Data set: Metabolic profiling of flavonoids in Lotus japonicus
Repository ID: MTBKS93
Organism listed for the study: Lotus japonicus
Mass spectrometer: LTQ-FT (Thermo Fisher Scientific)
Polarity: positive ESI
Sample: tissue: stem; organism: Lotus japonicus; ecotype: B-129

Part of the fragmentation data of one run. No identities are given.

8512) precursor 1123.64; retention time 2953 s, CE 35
strong (>30%): 1066.64 1065.60
medium (5-30%): 1106.63 1105.60 1067.66 994.53
weak (<5%): 1107.81 1096.60 1095.59 1038.78 1037.64 995.62 898.62 863.40

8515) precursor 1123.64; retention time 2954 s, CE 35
strong (>30%): 1066.63 1065.58
medium (5-30%): 1107.81 1106.67 1105.62 1067.59 994.58
weak (<5%): 1096.67 1095.65 1038.63 1037.65 995.63 898.51 863.50

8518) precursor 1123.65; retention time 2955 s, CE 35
strong (>30%): 1066.60 1065.62
medium (5-30%): 1107.68 1106.65 1105.70 1067.71 994.56
weak (<5%): 1096.57 1095.65 1038.69 1037.54 995.58

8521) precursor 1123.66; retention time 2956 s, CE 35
strong (>30%): 1066.63 1065.62
medium (5-30%): 1107.66 1106.69 1105.65 1067.72 995.55 994.53
weak (<5%): 1096.77 1095.62 1038.62 1037.63 898.63 863.48

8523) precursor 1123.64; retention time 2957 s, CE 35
strong (>30%): 1066.65 1065.63
medium (5-30%): 1106.66 1105.65 1067.65 994.54
weak (<5%): 1107.78 1096.70 1095.67 1038.69 1037.65 995.61

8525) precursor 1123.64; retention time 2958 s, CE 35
strong (>30%): 1066.61 1065.64
medium (5-30%): 1107.73 1106.66 1105.63 1067.56 994.50
weak (<5%): 1096.60 1095.63 1038.59 1037.53 995.62 898.61 863.46

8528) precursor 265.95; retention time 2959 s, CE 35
strong (>30%): 249.01

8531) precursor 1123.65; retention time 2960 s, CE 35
strong (>30%): 1066.63 1065.59
medium (5-30%): 1107.65 1106.69 1105.60 1067.66 994.56
weak (<5%): 1096.63 1095.58 1038.63 1037.64 995.59 863.52

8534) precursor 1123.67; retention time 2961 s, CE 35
strong (>30%): 1066.66 1065.60
medium (5-30%): 1106.65 1105.57 1067.60 995.51 994.56
weak (<5%): 1107.70 1095.66 1037.65 863.46

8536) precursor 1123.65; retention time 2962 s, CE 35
strong (>30%): 1066.63 1065.66
medium (5-30%): 1107.58 1106.68 1105.67 1067.60 994.56
weak (<5%): 1095.52 1038.61 1037.69 995.59 863.40

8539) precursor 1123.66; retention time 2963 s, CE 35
strong (>30%): 1066.61 1065.64
medium (5-30%): 1106.69 1105.67 1067.70 994.63
weak (<5%): 1107.63 1095.61 1038.71 1037.64 995.62 863.44

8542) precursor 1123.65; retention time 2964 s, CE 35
strong (>30%): 1066.62 1065.64
medium (5-30%): 1107.79 1106.69 1105.65 1067.66 995.58 994.52
weak (<5%): 1096.72 1095.60 1061.58 1038.69 1037.67 898.61 864.61 863.53

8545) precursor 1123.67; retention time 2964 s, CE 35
strong (>30%): 1066.63 1065.63
medium (5-30%): 1107.78 1106.68 1105.62 1067.63 994.67
weak (<5%): 1096.67 1095.58 1037.61 995.65 863.38

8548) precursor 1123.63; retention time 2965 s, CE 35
strong (>30%): 1066.60 1065.56
medium (5-30%): 1106.66 1105.63 1067.61 995.52 994.54
weak (<5%): 1107.78 1095.62 1061.66 1038.49 1037.63 863.57

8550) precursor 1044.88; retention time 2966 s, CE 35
strong (>30%): 899.12 718.77 597.22 525.25 439.16
medium (5-30%): 736.89 706.84 701.05 615.21 579.51 543.32 457.24 439.83 421.49 403.48
weak (<5%): 1015.61 561.03 485.14

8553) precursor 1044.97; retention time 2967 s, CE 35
strong (>30%): 899.09 597.37 439.32 421.32
medium (5-30%): 736.91 718.93 701.27 579.38 543.18 525.08 507.23
weak (<5%): 1015.38 1003.54 883.08 833.51 707.24 525.72 486.02

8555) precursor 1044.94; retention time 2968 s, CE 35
strong (>30%): 899.18 718.88 597.30 439.22 421.40
medium (5-30%): 898.52 883.05 864.97 736.87 701.21 615.47 579.44 560.97 543.27 542.52 525.24
weak (<5%): 457.33 381.35

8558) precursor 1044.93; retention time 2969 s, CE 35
strong (>30%): 899.11 597.20 439.38
medium (5-30%): 736.76 719.11 718.51 706.93 701.11 683.24 579.41 543.27 525.32 421.40
weak (<5%): 883.01 615.26 457.34 403.36 381.44

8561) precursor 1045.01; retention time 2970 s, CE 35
strong (>30%): 899.03 597.19 439.36 421.36
medium (5-30%): 882.91 736.75 719.05 718.45 706.96 701.30 683.11 579.46 543.20 525.14 457.23
weak (<5%): 864.67 615.33 403.27

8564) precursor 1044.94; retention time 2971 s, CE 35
strong (>30%): 899.22 718.86 597.21 439.31 421.31
medium (5-30%): 898.60 882.99 707.05 701.16 683.07 579.28 543.12 525.24 457.13
weak (<5%): 864.91 736.94 615.21 403.36

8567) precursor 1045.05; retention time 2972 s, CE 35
strong (>30%): 899.19 719.12 597.25 439.40 421.34
medium (5-30%): 898.58 736.97 718.47 707.08 701.39 683.03 579.29 543.27 525.23 457.23 403.43
weak (<5%): 882.58 438.75

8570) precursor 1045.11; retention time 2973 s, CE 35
strong (>30%): 899.05 597.23 439.33
medium (5-30%): 883.08 736.82 719.13 718.43 707.13 701.28 579.48 543.23 525.13 457.11 421.42
weak (<5%): 868.88 706.49 683.04 615.02

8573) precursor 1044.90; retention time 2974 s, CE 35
strong (>30%): 899.09 718.88 597.31 439.35
medium (5-30%): 882.96 736.77 707.16 701.06 579.31 543.10 525.10 457.23 421.30
weak (<5%): 880.87 864.77 683.21 615.00 381.52

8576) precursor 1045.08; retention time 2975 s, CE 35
strong (>30%): 899.00 718.95 597.27 439.23 421.38
medium (5-30%): 736.78 718.35 706.93 701.39 683.09 579.35 543.27 525.11 457.20
weak (<5%): 883.03 560.76 403.26 381.50

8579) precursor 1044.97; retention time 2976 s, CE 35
strong (>30%): 899.19 718.83 597.36 439.34 421.30
medium (5-30%): 898.58 883.02 864.73 736.93 707.10 701.25 579.29 543.18 525.10 457.19 381.38
weak (<5%): 683.04 403.31

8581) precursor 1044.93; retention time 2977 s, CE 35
strong (>30%): 898.98 718.89 597.25 439.29
medium (5-30%): 736.85 707.06 701.27 683.16 579.41 542.99 525.40 524.69 457.23 421.39
weak (<5%): 883.00 882.27 864.90 615.00

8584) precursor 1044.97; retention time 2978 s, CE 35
strong (>30%): 899.00 718.95 597.32 439.20
medium (5-30%): 707.06 701.03 579.38 543.27 525.12 457.24 421.31
weak (<5%): 737.05 683.13 615.23 560.73 542.45 409.38 381.35

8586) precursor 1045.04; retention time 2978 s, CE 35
strong (>30%): 899.13 597.30 439.32
medium (5-30%): 737.06 719.21 718.59 706.94 701.38 683.04 579.39 543.11 525.11 421.44
weak (<5%): 883.03 700.73 457.26 409.44 381.37

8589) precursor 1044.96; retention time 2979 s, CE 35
strong (>30%): 899.05 597.39 439.27 421.30
medium (5-30%): 882.85 719.11 718.44 706.99 701.14 683.12 596.79 579.32 543.19 525.13 381.47
weak (<5%): 736.69 615.26 560.78

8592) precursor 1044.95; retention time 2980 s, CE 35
strong (>30%): 899.06 719.02 597.35 439.29 421.34
medium (5-30%): 882.99 736.43 706.96 701.22 682.98 579.39 543.20 542.58 525.23 457.22 403.45 381.52
weak (<5%): 596.74
